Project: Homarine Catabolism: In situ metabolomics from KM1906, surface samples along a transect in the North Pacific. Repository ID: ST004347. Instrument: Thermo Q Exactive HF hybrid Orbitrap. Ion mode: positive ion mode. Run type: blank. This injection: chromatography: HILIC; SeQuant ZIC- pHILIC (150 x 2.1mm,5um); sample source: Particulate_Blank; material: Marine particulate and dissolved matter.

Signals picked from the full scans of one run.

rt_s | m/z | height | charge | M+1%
304 | 75.100 | 1.8e5 | - | -
305 | 277.199 | 1.6e5 | - | -
312 | 83.061 | 9.6e5 | - | -
312 | 72.081 | 3.6e5 | - | -
318 | 90.092 | 5.9e5 | - | -
321 | 143.083 | 1.9e5 | - | -
325 | 111.092 | 4.5e5 | - | -
330 | 174.137 | 1.8e5 | - | -
334 | 97.084 | 7.4e5 | - | -
334 | 95.025 | 1.7e5 | - | -
338 | 97.084 | 9.3e5 | - | -
338 | 144.084 | 2.1e5 | - | -
339 | 138.055 | 1.8e5 | - | -
340 | 200.134 | 3.3e5 | - | -
341 | 141.074 | 1.1e8 | 1 | 4
341 | 199.127 | 9.5e5 | - | -
341 | 97.084 | 8.6e5 | - | -
341 | 207.124 | 5.9e5 | - | -
341 | 94.046 | 5.6e5 | - | -
341 | 140.068 | 4.4e5 | - | -
342 | 142.080 | 3.3e7 | 1 | 8
343 | 276.196 | 8.5e5 | - | -
343 | 355.935 | 1.6e5 | - | -
343 | 272.970 | 2.3e5 | - | -
343 | 228.196 | 2.2e5 | - | -
344 | 118.123 | 3.8e5 | - | -
344 | 98.091 | 3.0e5 | - | -
349 | 96.081 | 3.0e5 | - | -
351 | 98.072 | 2.4e5 | - | -
354 | 83.061 | 9.2e5 | - | -
354 | 100.076 | 2.4e5 | - | -
356 | 61.040 | 5.6e5 | - | -
366 | 124.087 | 8.2e5 | - | -
366 | 98.072 | 7.8e5 | - | -
366 | 73.077 | 4.0e5 | - | -
366 | 112.087 | 3.4e5 | - | -
366 | 101.071 | 2.7e5 | - | -
366 | 97.077 | 1.7e5 | - | -
368 | 130.159 | 1.7e5 | - | -
370 | 111.092 | 3.7e5 | - | -
